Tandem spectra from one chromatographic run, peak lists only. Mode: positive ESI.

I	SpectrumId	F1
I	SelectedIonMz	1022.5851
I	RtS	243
147.0759 (23)
197.1260 (22)
226.1183 (44)
233.1276 (16)
252.1334 (13)
272.1769 (14)
300.1715 (23)
315.2023 (13)
343.1976 (100)
344.1998 (21)
351.2007 (31)
354.1781 (46)
355.1834 (17)
369.1909 (35)
379.1978 (55)
380.1996 (14)
387.2034 (21)
425.2493 (13)
453.2437 (28)
468.2617 (21)
478.2645 (42)
479.2707 (26)
552.3137 (21)
577.8220 (22)
591.3535 (18)
663.4125 (18)
853.4720 (16)
857.0040 (17)
873.5444 (16)
894.5129 (19)
906.0300 (16)
906.5370 (14)
955.5729 (16)
956.0598 (26)
956.5634 (22)
1022.5740 (14)

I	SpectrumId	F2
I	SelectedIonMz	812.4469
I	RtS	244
101.0710 (29)
110.0711 (49)
136.0735 (45)
169.1315 (73)
183.1477 (86)
197.1278 (67)
205.1174 (79)
211.1434 (78)
228.1358 (35)
230.1129 (70)
243.1095 (36)
252.1093 (52)
258.1068 (33)
280.1656 (100)
281.1703 (27)
282.1830 (40)
298.1759 (49)
334.1897 (26)
356.1964 (31)
365.2091 (36)
371.1931 (30)
372.1497 (31)
379.1728 (31)
438.2334 (35)
448.2298 (72)
464.2284 (28)
468.2078 (33)
485.2335 (53)
519.2692 (38)
587.3624 (28)
598.3194 (48)
691.3541 (39)
729.4045 (55)
730.4066 (29)
740.3704 (33)
757.9151 (31)

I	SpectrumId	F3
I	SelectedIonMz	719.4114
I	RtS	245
101.0695 (14)
115.0866 (15)
169.0963 (36)
169.1326 (24)
185.1287 (18)
197.1295 (13)
198.1228 (34)
199.1071 (14)
226.1179 (100)
226.1553 (13)
227.1022 (52)
244.1641 (60)
261.0912 (11)
268.1654 (69)
269.1675 (14)
313.1880 (28)
339.2375 (12)
340.1858 (44)
341.1889 (13)
367.2338 (54)
381.2504 (14)
452.2126 (16)
471.2258 (11)
471.7506 (11)
480.3163 (30)
481.2747 (13)
481.3206 (12)
580.3428 (23)
584.3056 (34)
584.8078 (19)
585.3058 (13)
600.2702 (33)
601.2723 (12)
679.4122 (33)
680.4154 (14)
699.3402 (22)

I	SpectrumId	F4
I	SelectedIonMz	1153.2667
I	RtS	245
136.0760 (29)
169.1296 (21)
183.1461 (24)
197.1288 (31)
205.1166 (53)
211.1443 (20)
243.1076 (20)
280.1676 (41)
298.1754 (46)
315.2018 (21)
372.1508 (37)
408.2242 (24)
414.1620 (34)
415.2534 (34)
426.2351 (65)
448.2300 (27)
498.1823 (45)
527.2446 (27)
572.3265 (41)
572.8300 (40)
611.2663 (40)
666.3520 (33)
724.3439 (21)
729.4017 (32)
740.3759 (21)
784.9413 (43)
785.4392 (61)
785.9484 (23)
862.4798 (69)
863.4865 (24)
933.5140 (30)
939.5531 (20)
1087.2446 (19)
1143.6489 (100)
1144.6561 (61)
1145.6621 (21)

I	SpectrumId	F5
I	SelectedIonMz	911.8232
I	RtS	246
115.0862 (5)
143.1165 (21)
169.1318 (10)
171.1110 (4)
197.1273 (12)
198.1230 (13)
209.0918 (6)
211.1446 (5)
226.1174 (43)
226.1527 (5)
227.1034 (11)
252.1335 (13)
270.1779 (3)
283.1272 (4)
310.2111 (6)
340.1865 (10)
351.2019 (82)
352.2051 (18)
379.1972 (100)
380.2003 (20)
381.2007 (4)
422.2416 (7)
450.2701 (23)
452.2172 (7)
478.2648 (88)
479.2681 (22)
480.2717 (5)
565.2974 (5)
591.3499 (17)
592.3541 (7)
600.2697 (6)
699.3394 (4)
740.4302 (9)
860.9439 (4)
861.4473 (4)
903.4875 (3)

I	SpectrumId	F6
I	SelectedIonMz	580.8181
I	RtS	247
86.0946 (7)
88.0362 (5)
110.0713 (29)
116.0692 (44)
141.1008 (5)
156.1008 (6)
183.1523 (15)
200.1352 (5)
201.1226 (100)
202.1260 (5)
211.1422 (6)
223.1535 (14)
226.0774 (10)
229.1180 (24)
229.1562 (5)
230.1203 (8)
244.0898 (18)
251.1501 (18)
269.1908 (5)
293.1605 (7)
324.2319 (4)
358.1597 (10)
364.2315 (7)
365.1899 (12)
385.1805 (6)
426.2284 (6)
440.2897 (4)
449.2180 (5)
461.2891 (4)
466.2297 (7)
467.2474 (5)
472.2027 (9)
476.2257 (6)
478.2755 (9)
494.2348 (11)
557.2939 (4)

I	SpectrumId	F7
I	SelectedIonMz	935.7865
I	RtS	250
157.1330 (13)
169.1315 (14)
185.1282 (13)
198.1238 (15)
200.1026 (35)
201.0864 (26)
218.1131 (39)
226.1177 (80)
226.1551 (22)
227.1201 (15)
233.1268 (20)
243.1454 (29)
323.1720 (52)
325.1876 (26)
354.1766 (100)
355.1803 (22)
414.2342 (96)
415.2366 (24)
453.2450 (34)
552.3144 (15)
613.3386 (26)
613.8372 (16)
648.4434 (22)
663.3741 (14)
711.0709 (13)
744.0977 (15)
744.4300 (15)
784.4532 (20)
784.9504 (14)
873.5544 (20)
889.5181 (50)
890.0199 (56)
890.5240 (32)
891.0257 (13)
905.4854 (31)
906.4903 (17)

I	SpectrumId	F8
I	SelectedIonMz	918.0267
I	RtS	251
115.0852 (20)
183.1493 (30)
197.1281 (22)
198.1226 (21)
200.1027 (22)
201.0839 (26)
211.1443 (36)
218.1139 (30)
226.1179 (100)
226.1555 (22)
227.1191 (18)
228.1339 (14)
233.1270 (17)
243.1452 (39)
323.1713 (30)
325.1862 (22)
337.1474 (14)
343.1989 (18)
345.1785 (17)
354.1767 (92)
355.1800 (20)
414.2336 (54)
415.2370 (16)
436.2527 (36)
437.2599 (15)
453.2472 (32)
552.3151 (16)
613.3398 (16)
648.4440 (14)
748.7596 (13)
749.0958 (13)
812.4423 (18)
873.5585 (27)
874.5660 (13)
890.0149 (13)
905.4795 (16)

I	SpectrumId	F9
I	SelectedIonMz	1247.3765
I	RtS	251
157.1334 (9)
185.1264 (19)
218.1137 (16)
226.1150 (27)
226.1540 (20)
282.1801 (21)
295.1757 (12)
305.1670 (8)
323.1722 (83)
324.1764 (13)
354.1758 (19)
414.2295 (39)
453.2451 (12)
507.2900 (26)
533.3108 (9)
552.3117 (14)
727.9100 (14)
784.9574 (12)
873.5475 (10)
888.9882 (9)
889.5047 (9)
903.5156 (8)
905.4838 (15)
906.4850 (9)
1089.5923 (10)
1131.5961 (9)
1185.3418 (33)
1185.6666 (94)
1186.0059 (87)
1186.3344 (87)
1186.6710 (45)
1187.0010 (26)
1187.3313 (10)
1225.6675 (31)
1226.6641 (20)
1247.3805 (100)

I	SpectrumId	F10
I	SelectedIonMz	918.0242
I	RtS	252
169.1308 (17)
183.1483 (20)
197.1296 (22)
198.1226 (24)
200.1015 (26)
201.0851 (17)
211.1445 (32)
212.1437 (10)
218.1124 (15)
226.1180 (100)
226.1524 (15)
233.1275 (10)
243.1464 (15)
323.1685 (19)
325.1879 (23)
337.1492 (12)
343.1933 (13)
345.1722 (19)
354.1749 (57)
355.1738 (15)
367.2293 (11)
414.2323 (42)
415.2364 (12)
436.2491 (16)
437.2567 (11)
453.2430 (22)
480.3184 (11)
533.3033 (11)
552.3113 (16)
613.3350 (12)
648.4443 (15)
663.4156 (12)
749.0892 (11)
812.4489 (11)
873.5549 (16)
905.4794 (11)

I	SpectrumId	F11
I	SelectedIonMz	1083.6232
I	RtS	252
159.0881 (22)
169.1311 (24)
198.1277 (22)
200.1006 (41)
201.0824 (22)
218.1127 (31)
226.1189 (79)
228.1319 (26)
243.1418 (39)
300.1767 (27)
301.1701 (22)
313.1844 (27)
325.1877 (37)
354.1747 (87)
367.2317 (31)
369.1895 (24)
387.1992 (26)
396.2195 (22)
414.2319 (96)
453.2500 (98)
468.2566 (54)
480.3185 (23)
482.2718 (23)
486.2636 (26)
527.3168 (100)
528.3151 (22)
552.3091 (51)
553.3132 (23)
581.3436 (50)
663.4210 (29)
873.5467 (39)
906.0187 (34)
955.5528 (42)
956.5558 (32)
1079.6244 (21)
1083.6183 (28)

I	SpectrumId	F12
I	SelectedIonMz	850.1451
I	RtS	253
101.0698 (5)
116.0688 (8)
183.1475 (13)
198.1212 (9)
199.1792 (6)
211.1425 (7)
212.1390 (8)
226.1164 (60)
227.1145 (8)
227.1740 (6)
295.1728 (6)
309.1550 (8)
323.1687 (38)
324.1704 (8)
327.1643 (13)
341.1794 (15)
342.1822 (6)
355.2310 (14)
408.2573 (5)
436.2517 (12)
437.2556 (5)
438.2311 (100)
439.2333 (25)
440.2426 (9)
470.2391 (5)
493.2714 (5)
511.2822 (16)
512.2872 (5)
565.3672 (5)
598.2956 (8)
624.3669 (20)
625.3693 (6)
696.4048 (7)
697.3663 (12)
698.3634 (4)
721.4190 (6)

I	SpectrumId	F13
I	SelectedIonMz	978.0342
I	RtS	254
143.1163 (11)
226.1172 (10)
244.1634 (13)
252.1311 (5)
270.1801 (3)
310.2111 (3)
340.1841 (3)
351.2003 (49)
352.2029 (9)
379.1947 (81)
380.1981 (17)
381.2002 (3)
422.2355 (4)
450.2663 (23)
451.2700 (5)
452.2082 (3)
478.2621 (100)
479.2651 (29)
480.2680 (5)
565.2922 (3)
584.3033 (5)
584.8109 (4)
591.3458 (32)
592.3474 (12)
600.2628 (3)
603.3130 (3)
682.3611 (5)
682.8611 (6)
699.3337 (4)
738.9017 (6)
739.4072 (7)
739.9048 (3)
787.4691 (3)
825.3742 (4)
924.4375 (6)
942.4946 (6)

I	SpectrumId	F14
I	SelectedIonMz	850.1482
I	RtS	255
101.0700 (5)
115.0846 (5)
116.0691 (8)
183.1472 (13)
198.1221 (8)
199.1789 (6)
211.1432 (7)
212.1393 (7)
226.1179 (65)
227.1043 (9)
227.1749 (7)
295.1763 (6)
309.1545 (10)
323.1692 (38)
324.1722 (8)
327.1650 (13)
341.1816 (14)
342.1845 (6)
355.2325 (14)
408.2582 (5)
436.2524 (14)
438.2332 (100)
439.2351 (24)
440.2463 (11)
470.2397 (7)
493.2769 (5)
511.2847 (16)
512.2879 (6)
565.3669 (5)
598.2984 (11)
624.3672 (20)
625.3741 (6)
696.4092 (5)
697.3653 (12)
698.3728 (5)
721.4206 (6)

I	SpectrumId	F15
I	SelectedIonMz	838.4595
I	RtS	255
120.0782 (19)
129.1009 (63)
133.0597 (91)
185.1641 (22)
198.1224 (21)
217.1321 (61)
226.1185 (82)
226.1548 (47)
227.0642 (32)
244.0928 (62)
245.1279 (42)
262.1015 (33)
268.1270 (19)
294.1792 (19)
312.1900 (20)
339.2022 (32)
341.1462 (18)
381.2122 (22)
392.1964 (20)
399.2202 (19)
428.2879 (40)
429.2883 (19)
507.2213 (100)
508.2266 (25)
509.3026 (21)
527.3171 (28)
555.3151 (34)
634.3444 (45)
634.8469 (30)
668.3947 (44)
669.3954 (20)
721.4534 (26)
739.4687 (92)
740.4708 (37)
797.4373 (47)
798.4465 (27)

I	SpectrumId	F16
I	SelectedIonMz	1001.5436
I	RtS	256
136.0750 (58)
169.1331 (57)
183.1492 (31)
197.1278 (70)
205.1175 (61)
211.1425 (30)
226.1180 (29)
230.1129 (37)
268.1642 (23)
280.1656 (64)
298.1740 (45)
315.2037 (21)
354.1653 (47)
365.2037 (30)
408.2245 (36)
413.7333 (21)
415.2528 (22)
426.2351 (69)
427.2374 (20)
439.2558 (35)
448.2332 (28)
467.2502 (100)
468.2512 (26)
572.3278 (66)
572.8305 (37)
577.3128 (24)
580.3325 (47)
635.8428 (24)
666.3589 (20)
729.4033 (41)
740.3693 (22)
784.9431 (40)
785.4422 (27)
862.4781 (71)
863.4794 (26)
933.5126 (23)

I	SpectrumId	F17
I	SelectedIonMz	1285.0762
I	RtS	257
185.1275 (25)
211.1465 (9)
212.1412 (7)
218.1140 (8)
226.1180 (10)
226.1542 (7)
282.1810 (7)
298.2114 (17)
310.1784 (9)
323.1711 (30)
324.1775 (10)
395.2664 (13)
414.2352 (24)
436.2578 (8)
438.2332 (36)
453.2440 (6)
533.3074 (7)
552.3164 (10)
620.3771 (26)
621.3768 (11)
727.9097 (7)
728.4227 (7)
784.4484 (9)
889.4966 (12)
890.0193 (11)
905.4883 (9)
1185.3395 (25)
1185.6704 (52)
1186.0087 (62)
1186.3407 (43)
1186.6733 (21)
1187.0145 (13)
1223.7096 (7)
1225.6584 (15)
1226.6725 (11)
1285.0730 (100)

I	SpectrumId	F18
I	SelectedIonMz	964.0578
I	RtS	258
157.1325 (14)
169.1325 (13)
183.1489 (12)
185.1275 (42)
197.1264 (12)
200.1025 (32)
201.0873 (23)
218.1138 (35)
226.1181 (68)
226.1534 (19)
233.1281 (21)
243.1454 (29)
298.2136 (24)
323.1710 (40)
325.1877 (25)
326.1875 (15)
354.1764 (100)
355.1801 (24)
414.2358 (87)
415.2377 (17)
453.2458 (34)
552.3159 (20)
613.3350 (24)
613.8425 (16)
620.3785 (15)
648.4396 (21)
728.4094 (12)
784.4480 (17)
843.4974 (12)
873.5521 (20)
874.5569 (14)
889.5198 (31)
890.0229 (34)
890.5247 (14)
905.4872 (20)
906.4906 (14)

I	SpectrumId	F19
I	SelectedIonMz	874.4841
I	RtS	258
86.0955 (14)
110.0698 (16)
136.0744 (16)
169.1321 (27)
183.1477 (34)
197.1277 (20)
199.1795 (90)
205.1174 (22)
211.1435 (29)
226.1192 (19)
227.1744 (100)
228.1339 (16)
228.1780 (14)
230.1125 (18)
243.1086 (17)
252.1084 (16)
280.1651 (26)
282.1808 (17)
298.1737 (22)
340.2581 (12)
356.1920 (11)
365.2049 (15)
372.1526 (15)
415.2542 (14)
426.2328 (13)
448.2287 (18)
468.2089 (11)
485.2351 (13)
572.3246 (17)
572.8275 (18)
583.3232 (11)
666.3600 (12)
711.3995 (14)
729.4017 (20)
862.4784 (25)
863.4758 (11)

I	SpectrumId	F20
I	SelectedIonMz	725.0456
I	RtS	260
115.0844 (11)
120.0799 (15)
133.0598 (69)
157.0962 (21)
181.0958 (11)
185.0922 (43)
199.1066 (11)
217.1330 (34)
226.1169 (52)
226.1553 (36)
227.0668 (24)
242.1101 (12)
243.1320 (8)
244.0912 (26)
245.1283 (31)
250.1175 (16)
268.1288 (100)
269.1273 (10)
286.1391 (78)
287.1420 (11)
294.1777 (8)
330.1666 (12)
339.2018 (19)
339.2410 (13)
341.1423 (9)
353.2157 (12)
371.2272 (34)
381.2147 (43)
382.2151 (10)
392.1976 (10)
399.2261 (23)
507.2229 (79)
508.2259 (19)
555.3106 (26)
668.3963 (29)
669.4028 (10)

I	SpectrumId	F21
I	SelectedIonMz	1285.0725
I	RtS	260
226.1180 (46)
243.1091 (43)
258.1076 (38)
276.1177 (62)
300.1698 (47)
323.1717 (34)
325.1868 (26)
354.1776 (60)
369.1915 (63)
373.1349 (35)
387.2021 (46)
390.1627 (100)
396.2216 (26)
438.2334 (89)
453.2473 (52)
468.2608 (55)
469.2662 (27)
486.2697 (26)
503.2468 (62)
509.3085 (28)
552.3144 (56)
616.3276 (52)
906.0333 (24)
907.0284 (24)
955.5610 (35)
956.0644 (37)
956.5701 (30)
1124.6343 (34)
1185.6705 (44)
1186.0073 (47)
1186.3561 (26)
1282.3944 (39)
1282.7343 (74)
1283.0692 (100)
1283.4009 (89)
1285.0759 (84)

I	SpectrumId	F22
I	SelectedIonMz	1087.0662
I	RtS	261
159.0913 (13)
185.0906 (26)
186.0776 (16)
204.0864 (23)
218.1106 (11)
226.1180 (22)
226.1524 (14)
245.1280 (18)
268.1301 (97)
269.1304 (18)
286.1395 (76)
287.1432 (19)
339.2028 (17)
353.2189 (18)
354.1751 (14)
366.1382 (24)
371.2276 (48)
381.2132 (91)
382.2164 (15)
399.2243 (32)
400.2291 (16)
414.2343 (19)
415.2422 (11)
507.2214 (34)
552.3173 (10)
668.4010 (14)
845.4199 (11)
887.4495 (12)
887.9581 (18)
905.4376 (12)
929.4933 (28)
930.4942 (12)
1083.6211 (11)
1084.6211 (13)
1085.1134 (13)
1087.0645 (100)

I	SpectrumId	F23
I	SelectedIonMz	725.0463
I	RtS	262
104.0519 (22)
129.1014 (49)
133.0605 (38)
169.1327 (21)
181.0981 (30)
185.0911 (62)
197.1301 (26)
198.1251 (36)
217.1331 (81)
226.1189 (100)
226.1555 (72)
227.0659 (32)
227.1186 (20)
245.1299 (47)
250.1165 (19)
260.1969 (27)
268.1303 (58)
286.1411 (52)
328.1675 (42)
339.2007 (34)
339.2410 (22)
357.2506 (58)
381.2111 (41)
399.2203 (18)
404.7653 (19)
410.1784 (23)
441.2553 (31)
484.2866 (19)
507.2269 (95)
508.2219 (34)
555.3112 (20)
601.3286 (39)
601.8355 (37)
656.3816 (22)
668.4001 (30)
695.4451 (48)

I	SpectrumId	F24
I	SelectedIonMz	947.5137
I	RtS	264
133.0593 (42)
155.1169 (43)
169.1329 (26)
197.1276 (41)
203.1202 (100)
217.1334 (43)
226.1176 (62)
226.1539 (28)
227.0659 (22)
231.1153 (37)
244.0918 (45)
245.1283 (39)
262.1031 (26)
310.2108 (32)
339.2022 (34)
438.3069 (22)
507.2231 (100)
508.2265 (32)
525.3382 (17)
527.3192 (22)
555.3137 (23)
634.3455 (53)
634.8483 (35)
635.3483 (18)
668.3986 (33)
671.8698 (25)
672.3754 (20)
755.4485 (20)
797.4383 (37)
836.5206 (47)
837.5255 (22)
845.4146 (18)
887.4546 (22)
887.9545 (23)
929.4910 (79)
930.4956 (37)

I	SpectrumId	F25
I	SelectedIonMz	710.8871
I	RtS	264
120.0793 (23)
129.1016 (33)
133.0596 (67)
155.1171 (63)
169.1326 (31)
185.0900 (15)
197.1277 (49)
198.1264 (18)
203.1200 (100)
217.1321 (76)
218.1367 (12)
226.1177 (70)
226.1542 (44)
227.0668 (28)
231.1143 (27)
242.1847 (25)
244.0924 (26)
245.1281 (51)
286.1371 (13)
310.2124 (35)
328.1673 (11)
330.1628 (14)
339.2013 (27)
339.2369 (18)
341.1431 (12)
381.2150 (12)
392.1957 (15)
438.3065 (17)
507.2237 (70)
508.2254 (16)
509.3017 (12)
525.3383 (15)
527.3188 (16)
555.3124 (32)
668.3979 (35)
669.3967 (14)

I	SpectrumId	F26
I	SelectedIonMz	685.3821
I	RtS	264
84.0429 (14)
101.0697 (45)
110.0695 (73)
116.0692 (92)
183.1476 (36)
185.0900 (49)
195.0760 (27)
197.1240 (14)
198.1254 (16)
211.1450 (44)
212.1425 (10)
213.0862 (32)
214.1573 (12)
226.1173 (40)
226.1531 (47)
227.1669 (12)
230.1134 (15)
251.1516 (20)
323.1377 (15)
339.2041 (18)
339.2398 (14)
341.1449 (100)
365.1910 (14)
371.2225 (12)
426.2303 (17)
454.2293 (55)
507.2209 (14)
532.9580 (10)
555.3190 (17)
576.6431 (14)
579.3295 (10)
607.3198 (13)
622.0180 (16)
624.3542 (13)
638.3511 (13)
668.4011 (15)

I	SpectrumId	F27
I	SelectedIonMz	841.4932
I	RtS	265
101.0722 (18)
115.0871 (12)
141.0994 (17)
157.1344 (21)
169.1311 (19)
185.1273 (29)
187.0888 (11)
197.1268 (23)
198.1234 (13)
211.1430 (35)
226.1168 (100)
227.1129 (13)
245.1868 (25)
272.1766 (28)
300.1689 (43)
325.1885 (28)
354.1758 (50)
355.1823 (22)
369.1892 (22)
387.1992 (44)
396.2276 (14)
426.2458 (15)
453.2478 (29)
455.2448 (10)
468.2650 (35)
469.2672 (11)
486.2651 (19)
552.3159 (25)
555.3141 (11)
614.3608 (13)
648.4391 (18)
680.4169 (18)
682.3703 (15)
780.4461 (13)
784.4474 (10)
812.4330 (15)

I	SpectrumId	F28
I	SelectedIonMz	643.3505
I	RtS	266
86.0990 (21)
104.0526 (23)
115.0866 (17)
116.0690 (62)
120.0795 (23)
181.0913 (20)
183.1107 (15)
185.0918 (26)
197.1259 (23)
198.1231 (14)
199.1152 (12)
213.0908 (12)
217.1335 (80)
226.1194 (100)
229.1015 (15)
229.1521 (18)
242.1862 (16)
245.1271 (65)
294.1799 (15)
295.1407 (15)
310.2118 (20)
328.1707 (75)
329.1715 (19)
330.1645 (13)
341.1451 (15)
392.2001 (20)
410.1745 (26)
438.3037 (14)
441.2468 (27)
442.2514 (22)
507.2225 (96)
508.2254 (40)
555.3199 (13)
569.3444 (21)
606.3312 (17)
638.3731 (17)

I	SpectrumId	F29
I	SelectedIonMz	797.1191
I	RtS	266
110.0717 (9)
115.0855 (8)
183.1487 (29)
198.1214 (17)
211.1442 (17)
217.1370 (8)
223.1504 (10)
226.1189 (85)
227.1188 (12)
230.1105 (8)
248.1216 (7)
251.1488 (17)
294.1781 (7)
314.1675 (10)
323.1718 (8)
327.1676 (9)
328.1458 (8)
328.1664 (6)
339.2054 (7)
345.1754 (100)
346.1833 (12)
392.7558 (7)
408.2593 (18)
421.2778 (7)
436.2534 (28)
437.2526 (9)
452.2868 (7)
456.7903 (7)
461.2842 (9)
470.2501 (8)
598.3044 (10)
697.3694 (9)
698.3746 (7)
755.4237 (9)
755.9257 (8)
780.4084 (7)

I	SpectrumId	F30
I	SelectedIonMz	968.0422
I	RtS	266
116.0679 (15)
136.0754 (16)
183.1476 (22)
197.1282 (51)
198.1225 (18)
211.1442 (21)
217.1328 (20)
226.1173 (100)
227.1242 (16)
245.1299 (16)
261.1219 (24)
280.1645 (23)
282.1801 (17)
323.1704 (20)
325.1898 (24)
328.1650 (23)
339.2007 (46)
341.1454 (18)
441.2540 (16)
454.2686 (26)
495.2927 (15)
507.2224 (48)
508.2220 (16)
509.3043 (15)
522.7904 (20)
763.4130 (15)
845.4168 (16)
850.4474 (21)
889.5190 (16)
905.4863 (15)
906.4829 (21)
907.4861 (25)
964.0259 (20)
964.5181 (28)
965.0334 (30)
965.5258 (31)

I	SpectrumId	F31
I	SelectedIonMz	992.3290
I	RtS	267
157.1328 (27)
183.1500 (16)
185.1303 (20)
197.1280 (17)
198.1231 (21)
211.1435 (18)
226.1171 (100)
226.1536 (22)
233.1266 (21)
243.1435 (23)
313.1859 (17)
323.1702 (61)
325.1870 (39)
354.1759 (77)
355.1794 (22)
396.2252 (36)
436.2505 (15)
453.2462 (36)
509.3029 (18)
552.3192 (19)
640.4043 (40)
641.4000 (22)
648.4410 (17)
711.0709 (18)
711.4030 (15)
726.4224 (22)
726.9227 (15)
744.0921 (18)
744.4271 (29)
805.7920 (16)
873.5535 (18)
889.5198 (60)
890.0225 (41)
890.5250 (33)
905.4888 (21)
982.0864 (16)

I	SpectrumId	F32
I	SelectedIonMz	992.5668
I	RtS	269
110.0711 (34)
136.0752 (51)
169.1321 (90)
183.1476 (47)
185.1269 (29)
197.1276 (100)
198.1256 (32)
205.1178 (43)
211.1427 (74)
226.1194 (86)
230.1125 (42)
252.1094 (37)
280.1646 (76)
282.1802 (47)
298.1752 (56)
325.1859 (76)
354.1762 (73)
396.2222 (78)
426.2331 (71)
448.2293 (49)
470.2763 (32)
495.2924 (44)
509.3050 (52)
572.3280 (64)
572.8256 (49)
603.3472 (36)
608.3765 (53)
622.3964 (31)
640.4010 (30)
659.8931 (33)
721.4600 (51)
729.4039 (62)
785.4454 (29)
862.4774 (79)
863.4799 (37)
933.5143 (35)

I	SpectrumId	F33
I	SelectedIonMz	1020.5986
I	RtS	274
115.0861 (13)
157.1317 (16)
169.1328 (23)
183.1482 (23)
185.1274 (42)
197.1270 (24)
198.1244 (19)
211.1438 (30)
217.1308 (17)
226.1187 (100)
226.1516 (22)
243.1476 (30)
245.1850 (17)
282.1778 (18)
298.2103 (25)
323.1701 (29)
325.1859 (58)
354.1754 (76)
396.2256 (36)
397.2278 (17)
436.2534 (16)
453.2457 (42)
507.2295 (14)
509.3083 (37)
552.3138 (20)
566.3245 (14)
620.3778 (17)
640.4013 (31)
726.9277 (21)
843.4944 (13)
873.5602 (17)
876.8461 (13)
889.5298 (22)
890.0139 (18)
890.5157 (25)
905.4858 (21)

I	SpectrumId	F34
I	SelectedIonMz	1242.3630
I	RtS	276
110.0701 (17)
136.0746 (7)
183.1470 (9)
198.1210 (5)
211.1438 (30)
212.1455 (8)
226.1205 (13)
226.1555 (5)
229.1552 (8)
326.2075 (27)
327.2048 (9)
339.2038 (8)
426.2399 (6)
439.2899 (12)
507.2298 (13)
508.2252 (6)
640.3707 (5)
640.8763 (6)
753.4500 (8)
800.4533 (7)
893.5009 (14)
893.9878 (10)
969.5615 (11)
970.0552 (10)
970.5659 (12)
1062.5814 (8)
1063.0867 (6)
1063.5879 (6)
1095.9315 (6)
1133.3019 (6)
1133.6194 (13)
1133.9669 (14)
1134.2968 (10)
1203.6777 (6)
1204.0172 (8)
1242.3625 (100)

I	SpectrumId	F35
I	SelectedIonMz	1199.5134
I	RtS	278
157.1317 (25)
169.1324 (37)
183.1487 (24)
185.1288 (24)
197.1274 (44)
205.1178 (34)
211.1434 (27)
226.1178 (61)
226.1551 (24)
280.1658 (45)
282.1814 (30)
298.1761 (31)
323.1709 (54)
354.1773 (70)
408.2245 (27)
415.2537 (20)
426.2343 (49)
453.2449 (27)
572.3272 (58)
572.8285 (34)
648.4462 (22)
711.4053 (22)
727.9058 (23)
729.4048 (30)
744.4272 (23)
784.4532 (27)
784.9459 (74)
785.4446 (40)
862.4778 (50)
889.5193 (56)
890.0203 (48)
890.5203 (34)
905.4868 (25)
1143.6545 (100)
1144.6555 (69)
1145.6533 (23)

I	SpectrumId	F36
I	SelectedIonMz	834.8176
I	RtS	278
86.0948 (4)
101.0726 (6)
115.0872 (10)
136.0771 (4)
183.1471 (16)
198.1228 (14)
211.1447 (18)
226.1174 (100)
227.1143 (14)
230.1129 (12)
231.0992 (5)
234.1240 (4)
242.1469 (4)
248.1231 (9)
251.1491 (12)
257.1245 (4)
323.1711 (6)
327.1654 (9)
328.1491 (10)
339.2022 (7)
345.1770 (83)
346.1788 (14)
364.2331 (14)
388.1661 (4)
408.2618 (7)
421.2811 (6)
436.2560 (23)
437.2556 (5)
452.2845 (5)
507.2219 (5)
555.3151 (4)
574.3668 (10)
598.2982 (5)
697.3696 (5)
780.4196 (6)
784.5052 (7)

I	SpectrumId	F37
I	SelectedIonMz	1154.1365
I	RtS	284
169.0963 (38)
169.1313 (33)
183.1486 (67)
211.1427 (89)
226.1176 (100)
229.1189 (23)
268.1656 (76)
269.1669 (23)
282.1809 (57)
299.2083 (23)
326.1709 (38)
339.2383 (26)
340.1610 (21)
367.2328 (72)
410.2403 (85)
411.2482 (36)
422.2408 (20)
439.2542 (45)
452.3205 (27)
453.2422 (25)
480.3197 (62)
566.3304 (29)
578.3038 (31)
677.3945 (22)
679.4124 (22)
776.4778 (20)
973.4944 (26)
974.0067 (44)
1016.5415 (49)
1017.5528 (29)
1071.5616 (76)
1072.0702 (55)
1072.5586 (63)
1073.0610 (30)
1128.1005 (27)
1128.6029 (21)

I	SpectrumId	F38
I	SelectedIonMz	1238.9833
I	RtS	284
169.1342 (17)
183.1485 (27)
197.1270 (14)
198.1238 (15)
226.1187 (75)
226.1551 (19)
280.1641 (17)
298.2110 (31)
323.1702 (34)
327.1652 (22)
354.1760 (22)
422.2394 (14)
426.2342 (16)
436.2539 (41)
453.2436 (16)
501.2472 (24)
511.2863 (35)
572.3246 (28)
600.3156 (100)
601.3195 (37)
624.3723 (32)
666.3552 (15)
729.4058 (18)
773.4178 (32)
773.9285 (20)
784.9451 (24)
785.4487 (22)
825.4270 (15)
830.4651 (19)
862.4746 (23)
890.0167 (15)
946.5320 (18)
1035.5634 (32)
1036.5693 (21)
1143.6486 (42)
1144.6620 (26)

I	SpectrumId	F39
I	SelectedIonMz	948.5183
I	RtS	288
110.0700 (18)
116.0697 (9)
157.0955 (21)
181.0959 (10)
183.1477 (23)
185.0917 (28)
187.1432 (12)
199.1059 (12)
211.1436 (51)
217.1324 (19)
226.1185 (28)
226.1539 (9)
242.1116 (10)
245.1276 (20)
258.1449 (9)
268.1288 (100)
269.1315 (19)
286.1388 (85)
326.2067 (28)
327.2053 (11)
339.1999 (12)
353.2182 (13)
363.2021 (14)
371.2270 (28)
372.2332 (9)
381.2128 (51)
382.2196 (13)
399.2230 (38)
400.2282 (10)
439.2931 (11)
507.2231 (39)
508.2236 (15)
732.3349 (8)
845.4194 (11)
846.4159 (8)
948.5150 (36)

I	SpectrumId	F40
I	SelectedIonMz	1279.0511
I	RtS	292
169.0984 (27)
183.1482 (51)
211.1435 (50)
226.1185 (56)
244.1678 (38)
268.1648 (100)
282.1830 (35)
299.2087 (21)
339.2369 (20)
340.1655 (25)
345.1734 (17)
367.2331 (66)
368.2346 (20)
410.2383 (78)
411.2485 (38)
439.2535 (39)
453.2466 (17)
480.3167 (39)
481.3190 (18)
495.2909 (16)
523.3178 (17)
566.3225 (32)
584.3057 (48)
677.4011 (32)
682.3619 (24)
739.4102 (20)
776.4615 (24)
788.4311 (17)
889.5466 (27)
922.0250 (17)
996.5613 (16)
1016.5515 (57)
1017.5489 (57)
1167.6112 (39)
1168.6105 (24)
1179.6666 (31)

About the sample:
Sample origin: Homo sapiens
Mass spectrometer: maXis
Study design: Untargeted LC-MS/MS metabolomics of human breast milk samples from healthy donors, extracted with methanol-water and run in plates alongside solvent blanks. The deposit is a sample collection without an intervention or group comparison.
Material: breast milk
Extract: methanol-water (4:1)
Method: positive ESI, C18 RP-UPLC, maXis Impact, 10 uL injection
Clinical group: healthy
Tags: breast milk, GNPS, SEED CMI
